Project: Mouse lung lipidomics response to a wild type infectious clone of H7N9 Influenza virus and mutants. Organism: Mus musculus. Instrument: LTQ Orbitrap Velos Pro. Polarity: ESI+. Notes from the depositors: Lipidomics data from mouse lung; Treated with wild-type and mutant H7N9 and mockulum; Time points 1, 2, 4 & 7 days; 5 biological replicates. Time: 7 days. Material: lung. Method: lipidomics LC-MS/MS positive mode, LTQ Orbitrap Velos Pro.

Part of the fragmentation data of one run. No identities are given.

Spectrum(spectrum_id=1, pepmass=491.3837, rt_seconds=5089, productMz=[123.0532, 192.9494, 195.0156, 255.1508, 269.2119, 309.1085, 319.1609, 329.2296, 333.2539, 361.2918, 375.2580, 391.2706, 392.3154, 403.2664, 415.2136, 417.2510, 427.1348, 429.3837, 431.3141, 433.1670, 434.9829, 447.3802, 449.3187, 455.3216, 456.2433, 473.3622, 474.1911, 482.7496], intensity=[4, 4, 3, 4, 6, 4, 3, 5, 6, 8, 4, 4, 7, 16, 3, 10, 4, 4, 29, 17, 14, 8, 3, 12, 5, 100, 16, 10])

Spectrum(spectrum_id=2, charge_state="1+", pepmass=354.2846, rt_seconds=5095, productMz=[103.0993, 175.0934, 337.2848], intensity=[100, 69, 30])

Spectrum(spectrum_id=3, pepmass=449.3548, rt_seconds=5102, productMz=[85.1084, 86.0812, 99.0996, 123.0825, 141.0910, 142.0809, 143.0559, 148.9828, 149.9177, 150.9984, 279.1581, 289.1680, 290.1661, 291.1496, 307.2510, 308.1934, 309.1981, 335.2324, 349.2016, 361.3032, 389.2224, 391.3046, 403.3083, 407.3105, 413.3243, 431.3554, 432.3148, 433.0995], intensity=[27, 14, 22, 4, 74, 68, 18, 10, 5, 4, 4, 38, 100, 100, 6, 34, 44, 6, 4, 8, 30, 12, 6, 5, 9, 82, 11, 19])

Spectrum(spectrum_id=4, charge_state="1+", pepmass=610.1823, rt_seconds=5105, productMz=[100.1121, 149.0448, 167.0553, 221.0840, 225.0430, 239.0946, 266.9989, 281.0510, 283.2631, 285.0095, 299.0616, 311.2943, 344.9763, 355.0695, 400.9843, 415.0363, 418.9948], intensity=[3, 16, 3, 28, 2, 12, 4, 14, 9, 29, 18, 2, 5, 100, 12, 8, 6])

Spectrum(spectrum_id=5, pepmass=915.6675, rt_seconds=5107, productMz=[469.3698, 470.2558, 639.5581, 771.7068, 783.8962, 830.5853, 855.8772, 857.4033, 879.8184, 880.7609, 884.3622, 897.0662, 897.9722, 898.9373], intensity=[100, 3, 2, 2, 2, 4, 8, 3, 4, 3, 2, 6, 21, 3])

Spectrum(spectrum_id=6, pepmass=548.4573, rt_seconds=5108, productMz=[211.1652, 304.8799, 306.0679, 327.2550, 349.2661, 379.4444, 417.2201, 418.2952, 433.3499, 443.2039, 449.4913, 453.3115, 460.4598, 461.3867, 463.3977, 472.5055, 475.5204, 485.4614, 486.8182, 488.3714, 489.6984, 491.7227, 512.4430, 513.3214, 529.6933, 530.5196, 531.4012, 539.8122], intensity=[6, 9, 20, 6, 5, 6, 5, 15, 6, 6, 16, 5, 6, 5, 11, 8, 14, 5, 8, 37, 9, 6, 17, 13, 5, 100, 42, 6])

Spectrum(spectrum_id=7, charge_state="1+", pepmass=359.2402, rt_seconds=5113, productMz=[100.0883, 113.0652, 123.0354, 137.0147, 197.0410, 221.2615, 227.1752, 229.1968, 235.1446, 239.2399, 246.2263, 247.1350, 255.0834, 271.1611, 281.1609, 285.1452, 289.0983, 295.2028, 299.2542, 301.0785, 302.0914, 314.3042, 316.0912, 317.1198, 324.2736, 331.2942, 341.1222, 342.2416], intensity=[6, 7, 18, 7, 11, 6, 7, 6, 7, 5, 5, 11, 8, 11, 9, 13, 6, 9, 19, 10, 7, 6, 9, 19, 6, 12, 100, 43])

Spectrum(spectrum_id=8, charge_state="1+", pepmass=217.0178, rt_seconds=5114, productMz=[95.0848, 111.0819, 114.0834, 115.1258, 121.0600, 128.9295, 130.0353, 133.1467, 135.0764, 147.1609, 149.1623, 155.1042, 156.0826, 157.0968, 157.9915, 159.1822, 160.0717, 171.2020, 173.0127, 175.1142, 176.0529, 176.9149, 185.1267, 189.2158, 199.1199], intensity=[4, 8, 9, 4, 2, 3, 3, 4, 3, 10, 3, 33, 5, 78, 17, 13, 7, 5, 90, 25, 38, 3, 6, 18, 100])

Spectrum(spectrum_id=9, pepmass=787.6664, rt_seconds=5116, productMz=[184.0163, 184.8254, 255.0923, 383.2157, 393.3811, 646.6135, 655.4767, 687.6085, 699.6340, 713.6388, 715.6981, 725.8981, 727.7017, 728.9613, 729.7753, 751.9330, 768.8246, 769.7517, 770.6409], intensity=[100, 5, 2, 2, 2, 3, 2, 2, 3, 2, 3, 2, 13, 4, 4, 5, 4, 35, 9])

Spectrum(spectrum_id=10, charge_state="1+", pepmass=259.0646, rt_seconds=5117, productMz=[109.0291, 110.0058, 110.9664, 123.1432, 131.0611, 133.0444, 145.1176, 147.1495, 149.1255, 151.1986, 156.9810, 171.0534, 172.1492, 174.9924, 185.1406, 197.1775, 199.1064, 201.0654, 203.2107, 207.2221, 212.1880, 213.1855, 215.0216, 217.0117, 229.0270, 231.1086, 241.0919, 242.1306], intensity=[3, 5, 7, 5, 3, 6, 3, 4, 3, 11, 28, 5, 4, 13, 12, 5, 16, 12, 10, 4, 6, 4, 12, 83, 6, 10, 100, 27])

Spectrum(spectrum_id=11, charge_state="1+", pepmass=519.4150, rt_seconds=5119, productMz=[194.9818, 237.1455, 253.1382, 255.1670, 281.1340, 313.2292, 327.1787, 357.2019, 371.2793, 387.2695, 403.2342, 419.3834, 431.3740, 433.3857, 443.3093, 445.3289, 457.4728, 459.3257, 461.2715, 473.4303, 474.3734, 483.5071, 500.4618, 501.4345, 502.3456, 503.2406, 510.6161, 519.4128], intensity=[5, 5, 7, 7, 7, 6, 4, 8, 5, 10, 5, 4, 9, 4, 4, 20, 6, 27, 22, 9, 6, 9, 5, 100, 24, 13, 4, 69])

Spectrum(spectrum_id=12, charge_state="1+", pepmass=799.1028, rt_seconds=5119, productMz=[100.1121, 120.9652, 123.0418, 142.0124, 146.9817, 177.1740, 181.0800, 184.0731, 185.0768, 186.0784, 241.9739, 267.8740, 314.9249, 337.0730, 347.0783, 421.3554, 429.0653, 443.3823, 445.9361, 484.1409, 593.5832, 598.5878, 627.3400, 739.5514], intensity=[7, 4, 5, 3, 12, 2, 3, 100, 11, 4, 3, 3, 10, 3, 3, 3, 20, 3, 3, 3, 5, 3, 3, 8])

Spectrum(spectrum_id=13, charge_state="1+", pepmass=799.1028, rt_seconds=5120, productMz=[184.0658, 361.3318, 429.1273, 525.6348, 593.5850, 604.3479, 605.2476, 614.7070, 615.6251, 616.8025, 657.0151, 657.7161, 658.5787, 667.5376, 668.5922, 711.7926, 738.0358, 738.9998, 739.6647, 740.7130, 741.7622, 755.6165, 756.5669, 762.7979, 765.7142, 780.7856, 781.7200, 782.8085], intensity=[29, 6, 20, 9, 9, 9, 11, 6, 7, 7, 9, 27, 15, 7, 10, 9, 8, 25, 100, 43, 14, 27, 12, 6, 9, 52, 78, 11])

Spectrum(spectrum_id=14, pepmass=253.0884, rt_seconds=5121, productMz=[95.0855, 100.1120, 108.9265, 109.0650, 109.1010, 113.0599, 116.9678, 121.1012, 123.0805, 123.1165, 126.9369, 132.9627, 149.1321, 150.9566, 150.9732, 168.9838, 177.1271, 179.0675, 193.1208, 195.0355, 195.0999, 197.1170, 211.0306, 211.1527, 217.1586, 235.1446, 235.1644], intensity=[4, 9, 87, 2, 4, 2, 11, 4, 3, 3, 17, 28, 4, 2, 5, 100, 3, 4, 2, 8, 6, 2, 16, 3, 3, 3, 2])

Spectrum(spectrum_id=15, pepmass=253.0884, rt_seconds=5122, productMz=[123.0648, 139.1344, 151.1843, 155.1641, 169.0538, 175.1200, 179.0587, 181.1438, 189.1578, 192.9401, 195.0761, 197.1058, 207.2248, 211.0033, 217.2042, 235.1353, 235.7771], intensity=[2, 3, 2, 2, 5, 2, 4, 2, 2, 16, 22, 5, 6, 100, 11, 62, 6])

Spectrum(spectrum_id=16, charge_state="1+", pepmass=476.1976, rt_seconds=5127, productMz=[221.0902, 295.1619, 369.1693, 416.3506, 418.3762, 419.1837, 420.3109, 440.3135, 443.2060, 458.2510, 459.1949], intensity=[5, 4, 24, 3, 4, 4, 7, 2, 4, 23, 100])

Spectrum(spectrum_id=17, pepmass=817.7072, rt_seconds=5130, productMz=[184.0136, 184.9726, 186.0415, 531.5450, 589.5918, 627.4570, 632.6813, 671.6025, 676.8107, 677.6808, 687.5619, 693.6097, 729.7244, 741.6041, 757.7434, 758.6165, 759.6514, 773.2726, 775.7170, 781.7167, 799.7252, 800.7340], intensity=[100, 15, 5, 2, 2, 2, 3, 3, 2, 6, 3, 2, 3, 3, 11, 7, 7, 3, 5, 5, 40, 9])

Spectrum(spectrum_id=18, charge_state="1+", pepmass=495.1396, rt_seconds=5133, productMz=[259.0042, 435.3185, 439.2271, 476.3944, 477.3819], intensity=[100, 5, 25, 3, 8])

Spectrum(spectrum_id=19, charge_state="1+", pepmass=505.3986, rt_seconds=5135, productMz=[195.0905, 205.0029, 235.1256, 283.0861, 311.1628, 343.2654, 347.1574, 371.2150, 377.2982, 389.3365, 393.4845, 405.3162, 413.2676, 417.2704, 429.3526, 431.3120, 443.4645, 445.1698, 446.1868, 447.2209, 459.3385, 460.4313, 462.3371, 469.5699, 470.4439, 487.4366, 488.3873, 496.9276], intensity=[5, 7, 6, 6, 8, 5, 7, 6, 11, 7, 7, 7, 6, 11, 6, 11, 6, 25, 7, 18, 5, 8, 6, 16, 6, 100, 27, 17])

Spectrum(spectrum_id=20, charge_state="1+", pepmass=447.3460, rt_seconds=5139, productMz=[85.0679, 99.1372, 141.0358, 148.9260, 289.0263, 307.1271, 431.1524], intensity=[18, 16, 65, 6, 100, 28, 4])

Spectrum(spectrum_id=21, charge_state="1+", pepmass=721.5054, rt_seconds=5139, productMz=[146.9829, 181.0831, 184.0730, 185.0769, 358.2384], intensity=[2, 2, 100, 15, 2])

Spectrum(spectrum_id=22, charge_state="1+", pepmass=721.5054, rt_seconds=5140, productMz=[184.0333, 435.3373, 451.3323, 517.3878, 527.3768, 533.4752, 547.3590, 575.3000, 580.6444, 586.5133, 589.4341, 591.5525, 597.5491, 601.6547, 603.2981, 623.5369, 633.5425, 645.5168, 647.4152, 661.5475, 663.5037, 665.5186, 675.5370, 679.4707, 685.4847, 686.6855, 703.4143, 704.5477], intensity=[66, 9, 10, 17, 11, 9, 10, 9, 10, 10, 9, 9, 17, 10, 20, 20, 13, 12, 13, 42, 31, 11, 9, 9, 15, 9, 100, 13])

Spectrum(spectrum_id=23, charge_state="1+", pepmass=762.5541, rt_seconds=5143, productMz=[184.0382, 185.0771, 577.6034, 607.4388, 663.4999, 664.3519, 702.8062, 743.9183, 744.7939, 745.7504], intensity=[40, 2, 4, 9, 100, 3, 3, 3, 6, 4])

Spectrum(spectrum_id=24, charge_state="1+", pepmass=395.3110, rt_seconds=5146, productMz=[97.1364, 109.1466, 111.1375, 123.0583, 125.1224, 137.1252, 151.1451, 179.1355, 193.2311, 207.2428, 223.1107, 233.2452, 235.1479, 249.1431, 293.2757, 307.2774, 317.2654, 321.2240, 333.3536, 335.2168, 337.2858, 339.3056, 349.2224, 351.3204, 353.3317, 359.2751, 377.2650, 378.2162], intensity=[5, 7, 6, 15, 7, 5, 10, 5, 10, 6, 6, 6, 5, 5, 6, 12, 6, 10, 9, 32, 6, 6, 14, 5, 6, 26, 100, 16])

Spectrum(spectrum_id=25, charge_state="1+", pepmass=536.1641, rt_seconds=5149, productMz=[100.1121, 147.0654, 149.0448, 167.0553, 221.0842, 223.0633, 225.0431, 239.0943, 281.0511, 299.0618, 326.9652, 341.0179, 344.9761, 355.0708, 359.0285, 415.0364, 417.8578, 476.8696], intensity=[4, 5, 55, 10, 12, 9, 4, 6, 75, 100, 6, 10, 21, 2, 15, 44, 5, 5])

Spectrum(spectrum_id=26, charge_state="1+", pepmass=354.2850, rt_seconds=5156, productMz=[103.0527, 175.0559, 336.3299, 337.2306], intensity=[100, 70, 6, 33])

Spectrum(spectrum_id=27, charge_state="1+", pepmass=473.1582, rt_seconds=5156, productMz=[95.0859, 100.1123, 103.0753, 104.0793, 109.1019, 116.9678, 123.0412, 134.9791, 137.0568, 167.1531, 181.0830, 195.0356, 202.8597, 209.0772, 217.0161, 237.0825, 237.1468, 255.1198, 267.1197, 281.1346, 296.9413, 325.1610, 341.1562, 361.1558, 399.1900, 417.2170], intensity=[2, 3, 13, 3, 2, 17, 4, 2, 3, 3, 4, 100, 2, 5, 2, 37, 2, 7, 8, 4, 4, 3, 6, 10, 3, 12])

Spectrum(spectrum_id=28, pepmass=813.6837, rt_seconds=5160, productMz=[184.0150, 184.8777, 628.6245, 673.6924, 753.5903, 754.6918, 795.7410], intensity=[100, 3, 16, 6, 4, 5, 33])

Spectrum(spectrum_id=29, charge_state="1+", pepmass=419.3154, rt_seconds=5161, productMz=[113.1067, 127.0509, 141.0158, 148.9319, 195.0023, 261.1066, 271.1213, 275.0319, 275.7553, 289.1053, 293.0979, 307.2167, 331.3669, 359.1364, 361.2076, 363.2128, 373.3046, 377.1413, 401.3094, 402.2238], intensity=[3, 54, 4, 14, 2, 8, 2, 100, 5, 8, 28, 3, 3, 4, 2, 3, 2, 6, 18, 4])

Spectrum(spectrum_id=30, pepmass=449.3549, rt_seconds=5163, productMz=[85.0983, 123.0710, 141.0353, 142.0692, 143.1499, 148.9247, 150.0072, 255.1280, 288.1593, 289.1584, 290.1565, 291.1166, 307.1738, 308.1615, 309.2530, 319.2478, 335.2292, 349.2900, 361.3026, 375.3513, 389.2723, 391.3855, 393.4312, 413.3193, 431.3718, 432.3014, 433.1715, 440.3651], intensity=[22, 6, 75, 51, 14, 9, 4, 3, 4, 37, 100, 98, 8, 23, 30, 4, 8, 4, 8, 6, 28, 12, 4, 8, 76, 11, 21, 4])

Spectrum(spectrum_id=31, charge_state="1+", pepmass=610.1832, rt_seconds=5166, productMz=[100.1121, 149.0447, 167.0552, 221.0839, 225.0433, 239.0946, 266.9984, 281.0510, 283.2629, 285.0094, 299.0615, 311.2938, 344.9757, 355.0694, 400.9847, 415.0367, 418.9949], intensity=[4, 16, 4, 29, 3, 14, 4, 15, 11, 30, 19, 2, 4, 100, 12, 9, 6])

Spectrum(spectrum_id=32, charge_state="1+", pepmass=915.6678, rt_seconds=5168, productMz=[469.3355, 483.4861, 830.6581, 841.6956, 855.6956, 856.7355, 857.5502, 869.5985, 880.0836, 897.2697, 897.9594, 898.9058], intensity=[100, 2, 3, 2, 9, 3, 3, 2, 2, 9, 10, 3])

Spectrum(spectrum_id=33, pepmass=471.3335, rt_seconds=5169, productMz=[123.0539, 209.1324, 223.1788, 227.1119, 235.0583, 251.2467, 253.1395, 267.1579, 271.2372, 281.2272, 297.2497, 311.1417, 323.2465, 325.2058, 330.1894, 331.2669, 338.9922, 341.2103, 355.0659, 372.2279, 383.2574, 397.2646, 411.2068, 413.2810, 429.2765, 435.3672, 453.3322, 454.3110], intensity=[10, 29, 9, 9, 13, 11, 11, 14, 43, 10, 16, 9, 17, 17, 20, 29, 16, 18, 11, 9, 28, 18, 37, 49, 11, 12, 100, 34])

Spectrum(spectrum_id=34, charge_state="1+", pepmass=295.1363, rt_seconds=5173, productMz=[123.0370, 137.1101, 139.1118, 149.1713, 157.1222, 159.1584, 163.1188, 165.0941, 177.1355, 179.1533, 181.1330, 183.1452, 193.1773, 206.9718, 207.7568, 208.9662, 217.1785, 221.1605, 225.0099, 235.2375, 237.1401, 249.3078, 253.2476, 259.1169, 267.2352, 276.2642, 277.1860, 278.1141], intensity=[12, 8, 3, 4, 4, 4, 3, 5, 4, 5, 4, 3, 4, 93, 4, 4, 3, 4, 7, 12, 100, 5, 8, 9, 8, 3, 86, 10])

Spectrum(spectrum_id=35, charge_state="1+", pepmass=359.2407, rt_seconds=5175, productMz=[123.0865, 137.1352, 181.1032, 195.0678, 197.0609, 211.1750, 217.2497, 237.0773, 247.1973, 255.1735, 260.1098, 267.1906, 271.0858, 271.9521, 281.1216, 282.2848, 285.0671, 299.1738, 300.0320, 301.1600, 303.2099, 313.1492, 314.1711, 317.1979, 324.1732, 341.2811, 342.2561, 343.0367], intensity=[20, 20, 11, 13, 9, 14, 11, 10, 10, 12, 10, 9, 19, 10, 15, 12, 27, 45, 12, 22, 14, 21, 10, 17, 16, 100, 73, 12])

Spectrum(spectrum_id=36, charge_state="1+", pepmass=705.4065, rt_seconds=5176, productMz=[100.0048, 123.0415, 181.0836, 184.0731, 185.0765, 195.0968, 197.0786, 206.0088, 211.0934, 239.1259, 252.2811, 255.1191, 259.0643, 259.8024, 304.0981, 307.9533, 311.1812, 326.0079, 410.6889, 420.9541, 453.2160, 469.3287, 489.2756, 568.2928, 579.3577], intensity=[2, 5, 4, 100, 7, 4, 3, 2, 4, 3, 2, 4, 62, 2, 2, 2, 3, 2, 2, 2, 6, 16, 3, 2, 9])

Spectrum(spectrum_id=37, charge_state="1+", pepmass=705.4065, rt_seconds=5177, productMz=[184.0811, 258.9675, 385.2733, 469.3723, 470.4325, 501.4013, 515.3422, 519.4540, 559.6021, 564.5927, 575.3834, 579.3738, 615.5822, 620.3101, 631.4695, 643.5806, 645.5415, 647.3757, 659.5919, 661.6384, 669.6769, 687.4497], intensity=[12, 50, 2, 100, 2, 3, 2, 3, 3, 2, 4, 6, 3, 2, 5, 2, 13, 5, 3, 3, 4, 22])

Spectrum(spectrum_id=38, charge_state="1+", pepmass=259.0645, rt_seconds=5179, productMz=[90.1196, 103.0725, 108.1271, 130.9935, 135.0578, 151.1047, 157.0464, 161.0978, 165.0559, 171.0349, 174.0712, 177.1621, 179.0146, 185.1517, 189.1573, 196.1357, 199.1588, 200.0628, 203.2169, 213.1894, 214.1091, 215.1401, 216.9995, 225.1278, 227.2219, 231.1559, 241.1357, 242.2484], intensity=[5, 5, 4, 13, 6, 15, 19, 4, 5, 8, 4, 9, 4, 17, 5, 3, 36, 3, 13, 21, 5, 12, 55, 4, 5, 6, 100, 25])

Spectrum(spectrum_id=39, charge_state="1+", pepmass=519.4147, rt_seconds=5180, productMz=[123.0776, 181.0448, 193.1636, 195.1563, 237.1416, 253.1710, 255.2286, 281.1407, 283.1410, 313.2706, 371.2689, 379.1707, 387.2449, 389.2683, 420.3928, 431.3868, 443.3866, 445.3636, 457.4772, 459.3972, 460.3668, 461.3602, 477.5098, 483.4239, 484.3486, 501.3194, 502.3024, 503.2755], intensity=[6, 8, 5, 6, 8, 9, 9, 9, 6, 11, 5, 5, 12, 8, 8, 9, 7, 19, 10, 34, 6, 20, 6, 13, 5, 100, 27, 6])

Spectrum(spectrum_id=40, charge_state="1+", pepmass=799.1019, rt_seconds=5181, productMz=[95.0862, 120.9662, 124.9994, 131.1412, 146.9817, 184.0730, 185.0776, 186.0793, 209.0780, 291.8923, 314.9240, 429.0643, 449.0539, 475.7416, 593.5807, 631.6080, 733.0131, 739.5537, 755.4852, 764.7703], intensity=[3, 5, 3, 2, 12, 100, 5, 4, 4, 3, 7, 15, 3, 2, 6, 3, 3, 7, 3, 3])

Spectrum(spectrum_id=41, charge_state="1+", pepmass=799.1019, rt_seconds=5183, productMz=[183.9626, 411.0404, 429.0243, 553.5679, 571.6923, 605.2100, 653.5416, 655.4902, 656.7047, 657.6649, 658.7407, 667.6445, 695.6779, 696.7025, 711.6313, 725.5000, 737.6243, 739.5795, 740.6028, 741.6505, 753.9984, 755.5018, 756.6501, 762.6151, 763.7866, 780.7445, 781.7811, 782.7867], intensity=[25, 8, 10, 7, 6, 9, 6, 6, 6, 28, 5, 7, 8, 5, 5, 6, 9, 100, 35, 13, 6, 36, 16, 6, 6, 35, 47, 5])

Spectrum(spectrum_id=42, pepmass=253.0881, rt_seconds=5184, productMz=[111.1121, 123.1175, 125.1678, 137.1638, 165.1501, 168.9892, 175.0420, 179.0379, 189.2126, 192.9905, 194.9928, 197.0687, 207.1218, 210.9535, 217.2001, 225.1164, 235.1214, 236.0800], intensity=[3, 5, 2, 3, 3, 7, 2, 5, 2, 16, 23, 4, 6, 100, 11, 3, 56, 2])

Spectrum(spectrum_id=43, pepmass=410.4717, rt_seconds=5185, productMz=[100.1236, 216.9574, 311.2400, 335.2574, 337.1774, 350.3162, 351.3150, 352.2801, 353.1841, 369.1829, 374.4161, 375.4170, 392.3135, 393.2432], intensity=[9, 100, 5, 5, 5, 14, 10, 10, 6, 8, 9, 5, 64, 42])

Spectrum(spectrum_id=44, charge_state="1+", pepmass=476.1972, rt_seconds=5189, productMz=[221.0087, 295.0195, 369.0818, 416.3386, 418.2705, 420.2354, 441.3692, 443.1911, 457.4621, 458.4397, 459.1828], intensity=[8, 5, 25, 3, 2, 10, 2, 6, 5, 21, 100])

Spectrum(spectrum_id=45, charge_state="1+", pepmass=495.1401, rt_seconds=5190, productMz=[259.0647, 327.0778, 383.1404, 439.2027], intensity=[100, 3, 11, 23])

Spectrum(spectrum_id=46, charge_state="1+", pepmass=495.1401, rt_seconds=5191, productMz=[259.0229, 435.3181, 439.2215, 476.4418, 477.3765], intensity=[100, 4, 24, 5, 8])

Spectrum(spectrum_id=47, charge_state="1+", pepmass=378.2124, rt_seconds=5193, productMz=[99.1183, 100.1308, 111.0895, 113.0867, 115.1573, 123.1449, 139.1075, 141.0160, 155.0803, 157.1239, 193.1703, 230.8712, 248.1239, 264.8949, 289.1766, 290.2544, 315.2018, 318.1754, 319.2100, 320.3027, 321.2404, 332.1046, 333.3886, 336.2185, 343.3222, 359.3573, 360.2944, 361.2072], intensity=[19, 13, 7, 7, 9, 17, 6, 8, 8, 6, 9, 6, 9, 7, 9, 8, 10, 23, 9, 10, 8, 15, 7, 7, 10, 20, 100, 59])

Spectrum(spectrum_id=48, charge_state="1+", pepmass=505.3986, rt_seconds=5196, productMz=[123.0299, 174.0442, 251.1342, 269.1533, 280.9825, 287.1942, 329.1629, 343.1824, 351.1558, 375.2461, 377.2360, 387.4498, 401.3549, 406.2000, 417.3089, 429.2704, 431.0821, 443.5174, 445.4121, 447.3354, 448.4146, 460.3354, 461.2042, 469.3936, 487.4236, 488.3255, 497.0616, 505.3949], intensity=[5, 5, 5, 6, 5, 5, 6, 5, 5, 7, 5, 6, 8, 6, 16, 7, 11, 8, 33, 23, 5, 7, 6, 8, 100, 34, 22, 70])

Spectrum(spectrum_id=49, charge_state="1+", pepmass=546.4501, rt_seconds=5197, productMz=[251.2102, 445.9851, 447.2794, 448.2482, 458.3340, 459.5467, 461.5062, 486.3627, 488.4502, 490.4471, 510.5432, 511.4187, 527.5057, 528.4599, 529.4371, 537.6901, 546.4458], intensity=[2, 4, 100, 3, 2, 2, 2, 6, 4, 3, 4, 3, 3, 20, 33, 2, 22])

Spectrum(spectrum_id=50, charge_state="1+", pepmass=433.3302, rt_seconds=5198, productMz=[99.0690, 127.0394, 141.0639, 148.9621, 167.0437, 208.9710, 210.9494, 239.0434, 275.1283, 289.0854, 293.1423, 293.7778, 307.1359, 318.9993, 320.8959, 321.9128, 322.8987, 323.8945, 343.0587, 345.0977, 359.3050, 373.2735, 375.2347, 387.3967, 397.2748, 414.3673, 415.3707, 416.3416], intensity=[15, 62, 70, 22, 2, 5, 9, 3, 96, 100, 26, 2, 23, 9, 73, 6, 59, 4, 2, 6, 2, 6, 3, 3, 3, 3, 17, 9])

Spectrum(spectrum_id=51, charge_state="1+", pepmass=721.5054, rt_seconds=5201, productMz=[184.0729, 185.0762], intensity=[100, 12])
